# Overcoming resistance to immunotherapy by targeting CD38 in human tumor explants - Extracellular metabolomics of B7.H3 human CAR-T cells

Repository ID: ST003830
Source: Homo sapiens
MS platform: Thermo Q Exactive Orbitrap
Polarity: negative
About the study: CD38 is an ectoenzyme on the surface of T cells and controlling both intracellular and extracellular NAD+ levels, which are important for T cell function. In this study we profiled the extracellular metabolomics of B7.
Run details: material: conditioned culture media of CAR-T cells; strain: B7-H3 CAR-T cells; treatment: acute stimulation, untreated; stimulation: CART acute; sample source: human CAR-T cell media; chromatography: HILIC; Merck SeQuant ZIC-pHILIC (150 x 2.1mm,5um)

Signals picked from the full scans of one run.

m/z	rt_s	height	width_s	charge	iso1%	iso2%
240.028	335	5.2e5	10	-	-	-
263.022	336	2.3e6	22	-	-	-
242.139	336	5.3e5	13	-	-	-
113.060	336	2.9e5	15	-	-	-
105.019	336	2.5e5	33	-	-	-
103.040	337	1.9e6	53	-	-	-
130.104	337	7.6e5	9	-	-	-
187.031	338	6.5e5	14	-	-	-
258.920	338	5.4e5	41	-	-	-
187.047	339	1.8e6	20	-	-	-
224.092	340	1.3e6	21	-	-	-
198.149	340	1.1e6	21	-	-	-
156.102	340	4.9e5	24	-	-	-
336.898	340	3.0e5	52	-	-	-
201.057	342	1.7e6	28	-	-	-
301.056	342	3.5e5	11	-	-	-
166.054	343	2.0e6	249	1	8	-
100.985	343	1.3e6	252	-	-	-
116.035	343	3.7e5	23	-	-	-
135.066	343	2.9e5	15	-	-	-
310.096	344	7.7e5	36	-	-	-
162.960	344	3.6e5	36	-	-	-
239.139	344	3.4e5	46	-	-	-
89.046	345	6.1e5	8	-	-	-
89.001	345	5.7e5	13	-	-	-
89.021	346	2.1e6	18	-	-	-
89.014	346	3.8e5	8	-	-	-
333.091	347	7.6e5	15	-	-	-
198.954	347	3.7e5	59	-	-	-
149.994	347	3.0e5	187	-	-	-
231.067	347	2.7e5	17	-	-	-
116.959	347	2.7e5	28	-	-	-
89.002	349	7.0e5	10	-	-	-
187.070	349	2.9e5	11	-	-	-
298.913	349	2.6e5	20	-	-	-
187.033	350	1.4e6	18	-	-	-
261.078	350	8.4e5	21	-	-	-
200.061	350	5.4e5	20	-	-	-
223.008	350	2.6e5	16	-	-	-
256.028	351	3.8e5	26	-	-	-
89.031	351	2.5e5	8	-	-	-
130.104	353	5.2e5	11	-	-	-
83.025	354	3.2e5	40	-	-	-
233.083	355	6.1e5	11	-	-	-
324.092	355	4.0e5	9	-	-	-
229.035	355	2.8e5	9	-	-	-
340.051	355	2.5e5	37	-	-	-
287.989	357	8.9e5	21	-	-	-
348.952	357	7.2e5	21	-	-	-
128.071	357	6.2e5	34	-	-	-
366.963	357	6.0e5	22	-	-	-
219.077	357	4.9e5	36	-	-	-
344.975	357	4.9e5	21	-	-	-
272.971	357	4.0e5	16	-	-	-
236.008	357	2.9e5	17	-	-	-
248.973	357	2.7e5	30	-	-	-
116.071	358	2.0e6	17	-	-	-
269.978	358	1.3e6	26	-	-	-
130.127	358	1.1e6	7	-	-	-
403.068	358	1.1e6	21	-	-	-
246.066	358	1.0e6	39	-	-	-
130.095	358	9.0e5	18	-	-	-
267.073	358	7.2e5	16	-	-	-
271.974	358	6.6e5	15	-	-	-
130.069	358	6.5e5	7	-	-	-
201.040	358	5.7e5	18	-	-	-
169.061	358	5.5e5	32	-	-	-
136.101	358	5.5e5	15	-	-	-
170.996	358	3.8e5	18	-	-	-
409.024	358	3.8e5	22	-	-	-
184.072	358	3.3e5	15	-	-	-
256.046	358	3.0e5	17	-	-	-
178.071	359	1.0e6	14	-	-	-
130.046	359	9.9e5	6	-	-	-
294.993	359	8.8e5	23	-	-	-
231.048	359	7.3e5	16	-	-	-
89.001	359	6.1e5	16	-	-	-
206.067	359	5.5e5	30	-	-	-
217.082	359	3.2e5	30	-	-	-
215.067	359	3.0e5	15	-	-	-
192.070	359	2.7e5	9	-	-	-
130.093	360	2.0e6	18	-	-	-
89.015	360	4.4e5	18	-	-	-
347.027	360	3.2e5	10	-	-	-
229.082	361	1.6e6	42	-	-	-
298.989	361	1.2e6	9	-	-	-
327.100	361	8.1e5	22	-	-	-
154.947	361	7.7e5	13	-	-	-
359.078	361	7.1e5	32	-	-	-
130.070	361	6.6e5	15	-	-	-
261.041	361	6.5e5	37	-	-	-
237.004	361	6.1e5	24	-	-	-
130.102	361	6.0e5	13	-	-	-
160.061	361	5.8e5	56	-	-	-
133.031	361	5.5e5	65	-	-	-
367.068	361	4.2e5	15	-	-	-
230.052	361	3.7e5	39	-	-	-
228.993	361	3.6e5	13	-	-	-
366.071	361	3.1e5	9	-	-	-
114.019	361	3.0e5	37	-	-	-
351.019	361	2.9e5	13	-	-	-
358.082	361	2.9e5	22	-	-	-
273.060	361	2.6e5	16	-	-	-
131.085	362	1.7e6	5	-	-	-
262.097	362	1.5e6	14	1	11	49
226.996	362	9.3e5	15	-	-	-
130.048	362	8.0e5	13	-	-	-
198.040	362	7.5e5	50	-	-	-
301.019	362	6.5e5	18	-	-	-
176.092	362	4.3e5	17	-	-	-
299.057	362	3.4e5	23	-	-	-
293.996	362	3.3e5	23	-	-	-
89.021	363	2.4e6	8	-	-	-
89.015	363	4.3e5	22	-	-	-
246.033	363	4.0e5	21	-	-	-
375.073	363	4.0e5	9	-	-	-
365.089	363	3.7e5	7	-	-	-
289.985	363	3.7e5	24	-	-	-
367.014	363	3.6e5	26	-	-	-
269.050	363	3.5e5	13	-	-	-
277.056	363	3.1e5	31	-	-	-
88.004	365	2.5e5	10	-	-	-
337.041	366	1.2e6	25	-	-	-
172.025	366	9.5e5	32	-	-	-
372.970	366	4.2e5	26	-	-	-
306.083	366	3.4e5	17	-	-	-
242.102	366	2.7e5	22	-	-	-
161.009	367	3.9e5	29	-	-	-
402.072	367	3.5e5	17	-	-	-
142.998	368	2.7e6	9	-	-	-
320.161	368	3.5e5	6	-	-	-
187.032	369	1.7e6	17	-	-	-
275.057	369	9.0e5	34	-	-	-
364.052	369	8.6e5	25	-	-	-
187.110	369	4.7e5	22	-	-	-
187.071	370	4.1e5	17	-	-	-
141.019	370	4.1e5	13	-	-	-
177.040	370	3.5e5	44	-	-	-
101.060	370	2.8e5	64	-	-	-
188.048	371	1.1e6	39	-	-	-
128.030	371	5.6e5	9	-	-	-
190.035	371	4.5e5	40	-	-	-
263.057	371	3.0e5	7	-	-	-
187.033	373	2.3e6	28	-	-	-
192.997	373	1.9e6	72	-	-	-
225.064	373	1.5e6	20	1	17	-
103.040	373	8.9e5	44	-	-	-
129.017	373	3.9e5	38	-	-	-
340.070	373	3.1e5	21	-	-	-
159.092	373	3.0e5	14	-	-	-
243.050	373	2.8e5	29	-	-	-
89.021	374	2.3e6	15	-	-	-
243.031	374	7.1e5	33	-	-	-
121.029	374	5.9e5	173	-	-	-
151.051	374	2.7e5	24	-	-	-
354.106	375	1.2e6	15	1	20	-
116.050	375	1.1e6	15	-	-	-
261.061	375	6.8e5	42	-	-	-
112.988	375	4.9e5	24	-	-	-
142.066	375	4.5e5	14	-	-	-
163.024	375	3.8e5	39	-	-	-
89.032	375	3.8e5	9	-	-	-
165.991	375	2.6e5	30	-	-	-
191.019	376	1.6e6	41	-	-	-
192.001	376	5.4e5	47	-	-	-
89.015	376	5.3e5	16	-	-	-
151.061	376	5.3e5	21	-	-	-
384.028	376	3.1e5	21	-	-	-
407.172	376	2.8e5	11	-	-	-
288.040	377	1.0e6	24	-	-	-
385.024	377	9.5e5	25	-	-	-
186.054	377	7.2e5	26	-	-	-
186.053	377	5.5e5	42	-	-	-
429.153	377	5.1e5	14	-	-	-
322.040	377	4.9e5	24	-	-	-
307.047	377	4.7e5	15	-	-	-
99.008	378	9.3e5	26	-	-	-
211.008	378	7.4e5	31	-	-	-
128.030	378	7.0e5	17	-	-	-
319.077	379	6.4e5	24	-	-	-
186.036	379	5.8e5	17	-	-	-
187.025	379	3.9e5	25	-	-	-
285.085	379	3.9e5	17	-	-	-
124.988	379	3.1e5	21	-	-	-
299.067	381	4.2e5	23	-	-	-
190.009	381	2.7e5	29	-	-	-
91.028	382	2.6e6	72	-	-	-
114.024	382	1.7e6	44	-	-	-
298.989	382	1.5e6	5	-	-	-
89.002	382	7.4e5	15	-	-	-
100.040	382	6.3e5	21	-	-	-
222.011	382	5.1e5	10	-	-	-
172.018	382	3.5e5	32	-	-	-
232.924	382	3.4e5	21	-	-	-
204.079	382	3.3e5	21	-	-	-
307.066	382	2.8e5	42	-	-	-
925.719	382	2.5e5	29	-	-	-
321.065	383	1.0e6	24	1	24	-
171.012	383	4.6e5	7	-	-	-
190.049	383	3.8e5	14	-	-	-
149.043	383	3.1e5	20	-	-	-
263.040	383	2.8e5	34	-	-	-
233.029	384	9.2e5	39	-	-	-
201.037	384	4.4e5	8	-	-	-
201.087	384	3.8e5	18	-	-	-
186.037	385	5.8e5	20	-	-	-
122.024	385	2.7e5	8	-	-	-
129.032	386	5.5e5	31	-	-	-
257.077	386	4.2e5	16	-	-	-
158.061	386	4.1e5	29	-	-	-
165.074	386	2.8e5	14	-	-	-
187.053	388	9.2e5	16	-	-	-
430.084	388	3.3e5	18	-	-	-
89.046	389	6.4e5	20	-	-	-
147.047	389	5.7e5	8	-	-	-
240.049	389	2.9e5	15	-	-	-
128.038	390	2.4e6	5	-	-	-
128.041	390	1.0e6	7	-	-	-
323.041	390	7.5e5	15	-	-	-
89.029	390	6.0e5	28	-	-	-
224.027	390	3.2e5	14	-	-	-
301.041	390	3.2e5	22	-	-	-
303.001	390	3.1e5	13	-	-	-
207.013	390	2.6e5	10	-	-	-
279.059	391	2.7e6	24	1	12	-
225.024	391	1.0e6	14	-	-	-
128.030	391	9.6e5	26	-	-	-
283.068	391	3.7e5	23	-	-	-
251.093	391	3.3e5	9	-	-	-
322.045	391	2.6e5	9	-	-	-
147.047	392	6.7e5	7	-	-	-
349.125	392	2.6e5	11	-	-	-
103.999	392	2.5e5	14	-	-	-
128.031	393	9.2e5	28	-	-	-
89.001	393	4.8e5	13	-	-	-
89.033	393	4.7e5	8	-	-	-
186.037	393	3.4e5	10	-	-	-
187.026	393	2.9e5	9	-	-	-
371.120	393	2.7e5	11	-	-	-
128.074	393	2.6e5	33	-	-	-
187.034	394	1.7e6	16	-	-	-
298.989	394	1.2e6	5	-	-	-
182.075	394	2.6e5	13	-	-	-
89.027	396	2.1e6	17	1	13	-
270.101	397	4.8e5	60	-	-	-
202.119	397	4.5e5	16	-	-	-
232.020	397	2.6e5	29	-	-	-
107.036	398	3.0e5	12	-	-	-
155.001	399	1.5e6	47	-	-	-
155.001	406	1.5e6	6	-	-	-
194.905	407	4.1e5	16	-	-	-
153.030	409	3.1e5	15	-	-	-
277.073	409	2.5e5	13	-	-	-
236.004	411	6.0e5	37	-	-	-
99.006	411	4.8e5	45	-	-	-
306.057	411	4.2e5	14	-	-	-
198.954	411	2.6e5	31	-	-	-
155.001	412	1.4e6	9	1	4	5
89.021	412	5.2e5	10	-	-	-
146.082	413	7.5e5	10	-	-	-
357.937	416	3.6e5	21	-	-	-
209.948	418	1.2e6	14	1	14	16
240.901	418	5.4e5	12	-	-	-
243.899	418	4.0e5	14	-	-	-
141.017	420	1.2e6	15	1	5	-
339.927	420	4.3e5	23	-	-	-
231.943	420	2.7e5	17	-	-	-
254.015	421	2.9e6	38	-	-	-
201.025	422	1.1e6	22	-	-	-
184.072	423	3.9e5	9	-	-	-
382.967	425	2.6e5	16	-	-	-
341.120	426	5.7e5	5	-	-	-
297.990	426	4.4e5	23	-	-	-
364.037	427	1.1e6	5	-	-	-
217.082	427	3.6e5	13	-	-	-
327.996	427	2.9e5	6	-	-	-
228.986	427	2.7e5	5	-	-	-
302.051	428	2.2e6	6	-	-	-
430.084	428	1.7e6	5	-	-	-
227.960	428	1.5e6	6	-	-	-
210.038	428	1.2e6	6	-	-	-
188.092	428	1.0e6	10	-	-	-
307.066	428	4.6e5	9	-	-	-
270.046	428	4.6e5	6	-	-	-
302.000	428	4.0e5	7	-	-	-
365.135	428	3.4e5	14	-	-	-
142.998	429	1.7e6	14	-	-	-
295.033	429	1.3e6	8	-	-	-
163.024	429	1.2e6	6	-	-	-
117.019	429	9.8e5	10	-	-	-
216.051	429	9.2e5	7	-	-	-
324.033	429	8.1e5	8	-	-	-
85.029	429	7.1e5	6	-	-	-
196.061	429	7.0e5	8	-	-	-
177.040	429	6.3e5	10	-	-	-
171.077	429	5.7e5	9	-	-	-
169.086	429	4.2e5	8	-	-	-
230.067	429	3.5e5	11	-	-	-
256.093	429	3.0e5	6	-	-	-
210.025	429	2.6e5	11	-	-	-
144.030	430	2.8e6	6	-	-	-
291.035	430	2.8e6	9	1	10	-
231.050	430	2.7e6	9	-	-	-
146.045	430	2.4e6	7	-	-	-
335.061	430	1.7e6	16	-	-	-
153.066	430	1.5e6	9	-	-	-
155.001	430	1.5e6	21	-	-	-
226.083	430	1.3e6	8	-	-	-
126.019	430	1.3e6	7	-	-	-
275.057	430	1.3e6	3	-	-	-
116.067	430	1.2e6	7	-	-	-
83.014	430	1.1e6	5	-	-	-
151.051	430	1.1e6	6	-	-	-
210.088	430	1.1e6	7	-	-	-
331.066	430	1.0e6	10	-	-	-
263.040	430	1.0e6	20	-	-	-
131.009	430	9.3e5	6	-	-	-
73.029	430	9.3e5	7	-	-	-
439.089	430	8.3e5	8	-	-	-
214.035	430	8.1e5	7	-	-	-
247.063	430	7.5e5	6	-	-	-
247.045	430	7.3e5	8	-	-	-
292.082	430	7.0e5	7	-	-	-
345.063	430	5.6e5	6	-	-	-
293.113	430	5.4e5	6	-	-	-
152.083	430	5.4e5	7	-	-	-
213.040	430	4.4e5	10	-	-	-
201.088	430	4.2e5	10	-	-	-
369.007	430	4.1e5	21	-	-	-
82.030	430	3.8e5	7	-	-	-
273.061	430	3.6e5	7	-	-	-
140.035	430	3.6e5	15	-	-	-
91.740	430	3.6e5	8	-	-	-
199.097	430	3.5e5	8	-	-	-
207.050	430	3.4e5	10	-	-	-
226.011	430	3.3e5	9	-	-	-
202.072	430	2.8e5	17	-	-	-
176.002	431	2.8e6	8	-	-	-
201.040	431	2.5e6	8	-	-	-
168.077	431	1.9e6	10	-	-	-
319.047	431	1.5e6	5	-	-	-
71.014	431	1.3e6	13	-	-	-
246.061	431	1.3e6	7	-	-	-
347.042	431	1.1e6	6	-	-	-
191.030	431	1.0e6	10	-	-	-
329.051	431	9.2e5	8	-	-	-
155.046	431	9.1e5	6	-	-	-
165.066	431	9.0e5	8	-	-	-
363.056	431	8.8e5	5	-	-	-
193.035	431	8.1e5	7	-	-	-
149.045	431	7.4e5	8	-	-	-
99.008	431	7.3e5	8	-	-	-
163.061	431	7.0e5	6	-	-	-
126.987	431	7.0e5	5	-	-	-
198.040	431	6.9e5	10	-	-	-
248.077	431	6.7e5	13	-	-	-
265.056	431	6.7e5	9	-	-	-
303.053	431	6.5e5	9	-	-	-
417.067	431	6.4e5	9	-	-	-
183.077	431	6.3e5	6	-	-	-
135.056	431	5.7e5	9	-	-	-
155.009	431	5.7e5	5	-	-	-
156.030	431	5.6e5	7	-	-	-
218.066	431	4.7e5	8	-	-	-
373.021	431	4.5e5	5	-	-	-
109.040	431	4.4e5	17	-	-	-
315.071	431	4.4e5	3	-	-	-
221.066	431	4.1e5	14	-	-	-
275.021	431	4.1e5	7	-	-	-
235.045	431	4.0e5	9	-	-	-
381.030	431	3.6e5	8	-	-	-
171.066	431	3.6e5	6	-	-	-
339.122	431	3.2e5	10	-	-	-
172.025	433	2.3e6	8	-	-	-
259.129	433	1.9e6	9	1	19	-
255.061	433	1.2e6	8	-	-	-
245.030	433	1.2e6	17	-	-	-
203.036	433	1.2e6	5	-	-	-
127.004	433	9.9e5	16	-	-	-
283.118	433	9.3e5	11	-	-	-
317.018	433	7.8e5	7	-	-	-
274.056	433	7.4e5	17	-	-	-
203.019	433	6.6e5	8	-	-	-
158.014	433	6.6e5	6	-	-	-
231.031	433	6.2e5	5	-	-	-
407.094	433	5.9e5	8	-	-	-
285.024	433	5.6e5	6	-	-	-
286.056	433	5.3e5	8	-	-	-
197.056	433	4.6e5	10	-	-	-
292.067	433	3.6e5	9	-	-	-
137.104	433	3.6e5	24	-	-	-
377.072	433	3.3e5	13	-	-	-
140.986	433	3.3e5	6	-	-	-
271.045	433	2.9e5	8	-	-	-
136.040	434	2.3e6	9	-	-	-
199.024	434	2.2e6	10	-	-	-
180.033	434	1.7e6	9	-	-	-
273.072	434	9.9e5	31	-	-	-
389.083	434	9.7e5	6	-	-	-
117.068	434	8.9e5	11	-	-	-
